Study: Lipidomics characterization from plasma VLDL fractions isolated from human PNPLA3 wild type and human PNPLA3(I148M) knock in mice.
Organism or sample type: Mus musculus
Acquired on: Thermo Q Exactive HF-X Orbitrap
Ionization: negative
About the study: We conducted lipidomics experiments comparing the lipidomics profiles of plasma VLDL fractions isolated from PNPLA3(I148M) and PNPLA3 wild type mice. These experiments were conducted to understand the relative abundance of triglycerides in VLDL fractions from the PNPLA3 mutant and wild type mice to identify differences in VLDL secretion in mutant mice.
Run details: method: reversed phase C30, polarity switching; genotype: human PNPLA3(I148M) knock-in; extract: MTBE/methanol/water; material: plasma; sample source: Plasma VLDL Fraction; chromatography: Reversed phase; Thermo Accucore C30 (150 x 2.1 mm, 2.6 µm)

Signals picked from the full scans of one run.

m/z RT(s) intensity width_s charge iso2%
529.473 1451 1.0e5 10 - -
341.158 1451 9.9e4 5 - -
301.526 1451 9.5e4 49 - -
572.888 1451 9.2e4 6 - -
213.099 1451 7.8e4 14 - -
506.873 1451 6.3e4 6 - -
498.785 1452 1.1e5 10 - -
510.883 1452 9.6e4 20 - -
535.936 1452 6.4e4 10 - -
472.936 1453 1.2e5 36 - -
521.915 1453 9.1e4 24 - -
623.599 1453 7.7e4 7 - -
253.089 1453 1.0e5 25 - -
429.357 1453 8.8e4 7 - -
257.126 1454 9.7e4 24 - -
472.408 1454 7.9e4 9 - -
383.354 1455 1.2e5 43 - -
458.895 1455 1.1e5 75 - -
588.836 1455 1.0e5 47 - -
385.135 1455 8.4e4 10 - -
500.907 1456 1.3e5 10 - -
304.127 1456 1.0e5 11 - -
365.135 1456 8.1e4 18 - -
294.954 1456 7.7e4 10 - -
358.087 1457 1.1e5 13 - -
486.953 1457 1.1e5 8 - -
586.839 1457 9.2e4 15 - -
1011.872 1457 8.0e4 7 - -
579.573 1458 1.1e5 62 - -
485.162 1458 8.3e4 5 - -
327.093 1458 8.1e4 11 - -
224.978 1459 1.9e5 45 - -
594.964 1459 1.2e5 63 - -
315.082 1459 1.1e5 18 - -
249.214 1459 1.0e5 7 - -
249.119 1459 9.9e4 39 - -
400.109 1459 8.6e4 15 - -
277.145 1459 6.9e4 8 - -
236.930 1460 1.4e5 68 - -
567.538 1460 1.1e5 8 - -
466.945 1460 9.9e4 7 - -
371.169 1460 7.3e4 7 - -
607.605 1460 7.1e4 9 - -
248.731 1460 1.7e5 48 - -
427.157 1460 1.0e5 18 - -
383.354 1461 1.4e5 10 - -
510.498 1461 9.7e4 19 - -
635.636 1461 5.8e4 6 - -
315.143 1462 1.1e5 10 - -
510.882 1463 1.0e5 19 - -
578.870 1464 1.1e5 12 - -
486.424 1465 1.3e5 122 - -
458.393 1465 9.3e4 31 - -
334.998 1465 8.1e4 9 - -
838.949 1466 1.4e5 40 - -
736.587 1466 1.0e5 5 - -
707.693 1466 8.2e4 5 - -
266.910 1466 7.5e4 17 - -
362.942 1466 7.4e4 9 - -
247.094 1467 1.3e5 20 - -
248.828 1467 1.1e5 88 - -
249.023 1467 8.2e4 6 - -
244.107 1467 8.1e4 10 - -
245.989 1467 8.1e4 3 - -
756.946 1467 9.8e4 13 - -
264.934 1467 8.6e4 7 - -
375.164 1467 7.6e4 12 - -
229.916 1468 1.2e5 9 - -
556.872 1468 9.2e4 15 - -
510.498 1469 1.0e5 13 - -
467.948 1470 9.3e4 17 - -
378.919 1470 7.5e4 5 - -
469.914 1470 6.5e4 10 - -
230.098 1471 1.7e5 49 - -
586.838 1471 1.1e5 14 - -
250.964 1472 1.2e5 55 - -
426.951 1472 7.7e4 10 - -
534.867 1472 6.7e4 8 - -
294.180 1473 1.4e5 72 - -
257.126 1473 1.1e5 17 - -
237.088 1473 1.0e5 7 - -
494.971 1473 9.3e4 14 - -
344.091 1473 9.1e4 11 - -
325.034 1473 7.2e4 6 - -
236.106 1474 1.3e5 75 - -
241.095 1474 1.2e5 75 - -
919.906 1474 1.1e5 14 - -
736.587 1474 9.1e4 16 - -
341.158 1474 8.5e4 8 - -
384.084 1474 7.1e4 4 - -
482.467 1474 1.2e5 55 - -
390.871 1474 1.0e5 8 - -
262.990 1474 9.9e4 17 - -
293.103 1474 8.7e4 7 - -
427.156 1474 8.7e4 10 - -
286.116 1474 8.6e4 9 - -
250.160 1474 8.0e4 10 - -
247.795 1474 7.3e4 10 - -
249.150 1475 9.5e4 16 - -
458.392 1475 8.9e4 20 - -
361.148 1475 8.2e4 5 - -
278.111 1476 1.4e5 77 - -
514.455 1477 1.5e5 25 - -
544.967 1477 1.3e5 59 - -
292.091 1477 1.2e5 12 - -
852.965 1477 1.2e5 15 - -
253.089 1477 8.6e4 11 - -
227.093 1477 7.1e4 7 - -
400.109 1477 6.5e4 5 - -
224.978 1478 1.9e5 54 - -
808.784 1478 1.1e5 11 - -
508.894 1478 9.7e4 17 - -
317.966 1478 9.1e4 11 - -
606.849 1478 8.3e4 17 - -
681.641 1479 1.2e5 15 - -
213.056 1479 9.2e4 6 - -
249.120 1479 8.4e4 10 - -
208.049 1479 6.6e4 5 - -
414.125 1480 1.3e5 45 - -
426.985 1480 1.1e5 29 - -
454.436 1480 9.7e4 15 - -
378.919 1480 8.9e4 6 - -
598.548 1481 9.8e4 16 - -
208.073 1481 8.8e4 10 - -
524.513 1481 8.3e4 6 - -
501.442 1481 6.2e4 7 - -
838.949 1481 1.1e5 17 - -
497.440 1481 9.7e4 10 - -
506.872 1481 9.4e4 21 - -
276.104 1481 8.3e4 5 - -
485.163 1481 7.1e4 14 - -
468.451 1482 1.5e5 8 - -
710.650 1482 1.1e5 17 - -
456.415 1482 9.2e4 12 - -
244.107 1482 8.7e4 8 - -
249.001 1483 1.4e5 5 - -
572.888 1483 1.1e5 27 - -
510.882 1484 1.4e5 6 - -
250.161 1484 1.3e5 13 - -
264.934 1484 1.1e5 17 - -
229.937 1484 1.0e5 17 - -
229.916 1484 9.5e4 18 - -
798.608 1485 1.5e5 94 - -
230.041 1485 1.1e5 160 - -
578.870 1485 1.1e5 6 - -
439.889 1485 1.0e5 10 - -
444.974 1485 9.3e4 14 - -
383.354 1485 8.5e4 13 - -
273.121 1486 1.3e5 87 - -
323.036 1486 9.5e4 11 - -
525.471 1487 1.3e5 34 - -
570.890 1487 1.1e5 28 - -
399.960 1487 1.0e5 20 - -
342.053 1487 8.8e4 5 - -
595.569 1487 8.1e4 17 - -
613.567 1487 7.6e4 8 - -
497.459 1487 7.3e4 7 - -
440.420 1488 1.0e5 37 - -
400.109 1488 1.0e5 10 - -
341.158 1488 9.1e4 7 - -
313.047 1488 8.0e4 7 - -
227.093 1488 7.7e4 5 - -
246.121 1488 7.3e4 16 - -
626.581 1488 7.2e4 7 - -
386.130 1488 1.0e5 28 - -
384.084 1488 9.2e4 19 - -
891.875 1489 1.3e5 74 - -
793.630 1489 1.1e5 31 - -
467.948 1489 1.1e5 43 - -
286.116 1489 8.0e4 8 - -
621.620 1489 7.6e4 16 - -
209.154 1490 2.1e5 31 - -
247.094 1490 1.0e5 18 - -
239.129 1490 9.5e4 14 - -
269.140 1490 9.4e4 20 - -
346.872 1490 9.3e4 8 - -
225.897 1490 8.9e4 23 - -
584.841 1491 8.1e4 17 - -
635.636 1491 7.0e4 9 - -
249.219 1493 9.9e4 9 - -
249.213 1493 9.4e4 15 - -
362.942 1493 8.1e4 9 - -
529.473 1494 1.4e5 39 - -
249.150 1494 1.3e5 17 - -
344.091 1494 1.1e5 31 - -
466.945 1494 1.0e5 36 - -
588.836 1494 9.6e4 9 - -
429.357 1494 7.8e4 8 - -
510.498 1495 1.1e5 17 - -
314.109 1495 1.1e5 12 - -
496.482 1495 7.9e4 32 - -
472.936 1497 1.1e5 45 - -
426.951 1497 9.9e4 5 - -
719.587 1498 1.3e5 4 - -
249.010 1499 1.3e5 8 - -
457.167 1499 9.4e4 12 - -
237.088 1499 9.2e4 10 - -
387.164 1499 7.4e4 10 - -
641.598 1499 6.5e4 9 - -
780.753 1500 1.4e5 18 - -
557.503 1500 1.3e5 120 - -
492.857 1500 9.9e4 51 - -
606.849 1500 9.4e4 7 - -
313.046 1501 1.3e5 9 - -
300.082 1501 1.1e5 47 - -
385.939 1501 1.1e5 48 - -
249.117 1501 1.1e5 31 - -
864.847 1501 1.0e5 20 - -
521.915 1501 9.2e4 8 - -
286.117 1501 6.8e4 5 - -
539.505 1502 1.4e5 19 - -
383.354 1502 1.1e5 22 - -
585.535 1502 1.1e5 6 - -
542.855 1502 1.0e5 27 - -
485.162 1502 9.5e4 9 - -
598.549 1502 1.3e5 13 - -
744.599 1502 8.1e4 8 - -
413.091 1503 1.5e5 18 - -
567.537 1503 1.1e5 42 - -
852.964 1504 1.4e5 20 - -
514.922 1504 1.2e5 27 - -
301.525 1504 8.1e4 17 - -
505.903 1504 7.9e4 16 - -
218.078 1505 1.5e5 44 - -
736.586 1505 1.2e5 15 - -
378.919 1505 1.0e5 15 - -
300.976 1505 8.8e4 17 - -
426.985 1506 1.1e5 31 - -
375.164 1506 9.7e4 25 - -
588.836 1507 9.3e4 9 - -
427.106 1507 7.8e4 16 - -
394.976 1507 7.5e4 9 - -
262.075 1508 1.8e5 11 - -
508.894 1508 9.7e4 7 - -
276.104 1508 8.6e4 22 - -
244.107 1508 8.2e4 24 - -
267.011 1508 6.6e4 7 - -
570.517 1509 1.3e5 20 - -
262.990 1509 9.3e4 7 - -
606.849 1509 9.3e4 12 - -
510.883 1509 9.8e4 17 - -
719.589 1509 9.7e4 11 - -
249.120 1509 8.2e4 13 - -
224.981 1510 1.8e5 32 - -
468.451 1510 1.0e5 24 - -
584.841 1510 7.4e4 8 - -
248.731 1511 1.5e5 26 - -
264.934 1511 9.7e4 17 - -
456.898 1511 8.7e4 9 - -
429.357 1511 8.1e4 6 - -
293.103 1511 6.5e4 7 - -
836.815 1512 1.2e5 70 - -
292.090 1512 1.2e5 36 - -
551.542 1512 1.0e5 14 - -
313.047 1512 8.2e4 10 - -
585.535 1512 7.1e4 6 - -
247.094 1513 1.1e5 14 - -
314.109 1513 1.1e5 12 - -
586.838 1513 9.8e4 6 - -
384.084 1513 9.4e4 8 - -
247.795 1513 7.6e4 10 - -
919.906 1514 9.8e4 17 - -
341.108 1514 9.3e4 10 - -
250.161 1514 8.0e4 10 - -
808.784 1515 1.4e5 29 - -
273.121 1515 1.2e5 18 - -
269.140 1515 1.1e5 19 - -
315.082 1515 1.1e5 12 - -
249.150 1515 9.5e4 11 - -
570.891 1515 7.9e4 5 - -
208.049 1515 7.7e4 11 - -
219.098 1515 6.9e4 5 - -
243.060 1516 1.2e5 36 - -
246.121 1516 9.6e4 18 - -
620.865 1516 7.4e4 10 - -
400.109 1516 6.8e4 10 - -
262.075 1516 1.4e5 3 - -
294.180 1517 1.2e5 17 - -
241.095 1517 1.1e5 10 - -
361.149 1517 1.1e5 10 - -
584.906 1517 8.4e4 6 - -
279.121 1517 7.0e4 5 - -
365.135 1517 6.9e4 8 - -
248.945 1518 1.9e5 8 - -
253.089 1518 1.4e5 11 - -
257.126 1518 1.1e5 32 - -
355.125 1518 6.9e4 15 - -
578.870 1518 5.5e4 6 - -
333.153 1520 1.7e5 7 - -
356.120 1520 1.7e5 6 - -
258.121 1520 1.6e5 8 - -
311.098 1520 1.4e5 5 - -
275.137 1520 1.1e5 8 - -
385.147 1520 1.1e5 9 - -
413.141 1520 1.1e5 9 - -
300.132 1520 9.5e4 11 - -
401.142 1520 9.3e4 12 - -
262.117 1520 7.8e4 4 - -
227.115 1520 7.0e4 7 - -
724.874 1521 1.9e5 6 - -
397.146 1521 1.9e5 8 - -
439.889 1521 1.5e5 13 - -
381.151 1521 1.2e5 12 - -
792.860 1521 1.1e5 5 - -
442.895 1521 1.1e5 16 - -
219.110 1521 1.0e5 9 - -
334.898 1521 9.4e4 9 - -
412.852 1521 9.1e4 5 - -
245.126 1521 9.1e4 4 - -
399.960 1521 7.5e4 7 - -
349.140 1521 7.3e4 6 - -
327.179 1521 7.2e4 5 - -
227.900 1521 7.1e4 7 - -
355.137 1521 6.4e4 6 - -
264.935 1522 2.0e5 5 - -
514.894 1522 1.9e5 5 - -
369.153 1522 1.9e5 9 - -
315.143 1522 1.7e5 8 - -
498.917 1522 1.7e5 4 - -
411.162 1522 1.6e5 10 - -
344.119 1522 1.5e5 8 - -
468.898 1522 1.3e5 6 - -
566.903 1522 1.2e5 7 - -
255.110 1522 1.2e5 6 - -
287.148 1522 1.2e5 5 - -
439.156 1522 1.2e5 8 - -
339.179 1522 1.2e5 5 - -
270.121 1522 1.1e5 7 - -
484.178 1522 1.1e5 4 - -
373.148 1522 1.1e5 8 - -
304.127 1522 1.1e5 8 - -
213.099 1522 1.1e5 15 - -
288.132 1522 1.1e5 5 - -
650.869 1522 1.0e5 5 - -
318.142 1522 1.0e5 5 - -
402.886 1522 1.0e5 7 - -
430.991 1522 8.2e4 4 - -
398.180 1522 7.7e4 4 - -
297.132 1522 6.9e4 4 - -
430.863 1522 6.8e4 7 - -
446.906 1523 2.1e5 7 - -
272.137 1523 2.0e5 5 - -
229.916 1523 1.9e5 11 - -
400.910 1523 1.9e5 4 - -
325.164 1523 1.8e5 4 - -
341.158 1523 1.8e5 9 - -
327.143 1523 1.8e5 5 - -
357.153 1523 1.8e5 9 - -
260.916 1523 1.8e5 8 - -
345.153 1523 1.7e5 5 - -
385.185 1523 1.7e5 4 - -
328.904 1523 1.6e5 7 - -
373.185 1523 1.5e5 6 - -
355.174 1523 1.5e5 7 - -
295.016 1523 1.5e5 7 - -
301.163 1523 1.4e5 6 - -
536.885 1523 1.4e5 5 - -
427.206 1523 1.3e5 5 - -
363.004 1523 1.3e5 4 - -
441.136 1523 1.3e5 10 - -
441.222 1523 1.3e5 5 - -
507.876 1523 1.3e5 10 - -
439.206 1523 1.2e5 7 - -
487.228 1523 1.2e5 4 - -
441.172 1523 1.2e5 8 - -
435.895 1523 1.2e5 9 - -
379.151 1523 1.2e5 12 - -
323.148 1523 1.1e5 4 - -
321.132 1523 1.1e5 5 - -
425.141 1523 1.1e5 6 - -
311.148 1523 1.1e5 7 - -
582.881 1523 1.0e5 6 - -
396.891 1523 9.6e4 9 - -
345.104 1523 9.4e4 7 - -
297.904 1523 8.7e4 4 - -
360.882 1523 8.6e4 7 - -
370.185 1523 8.2e4 7 - -
327.093 1523 8.1e4 11 - -
368.169 1523 7.8e4 4 - -
416.191 1523 7.8e4 5 - -
268.907 1523 7.1e4 10 - -
303.132 1523 6.2e4 10 - -
483.196 1523 6.1e4 6 - -
296.135 1523 2.1e5 6 - -
457.218 1523 1.7e5 4 - -
429.173 1523 1.7e5 7 - -
475.809 1523 1.6e5 6 - -
386.180 1523 1.5e5 5 - -
387.164 1523 1.4e5 9 - -
259.105 1523 1.4e5 7 - -
383.169 1523 1.3e5 5 - -
336.942 1523 1.2e5 6 - -
400.196 1523 1.1e5 6 - -
401.179 1523 1.1e5 6 - -
485.212 1523 9.8e4 4 - -
469.167 1523 9.4e4 4 - -
411.211 1523 9.3e4 5 - -
471.233 1523 9.2e4 4 - -
399.162 1523 8.1e4 4 - -
301.153 1523 6.8e4 10 - -
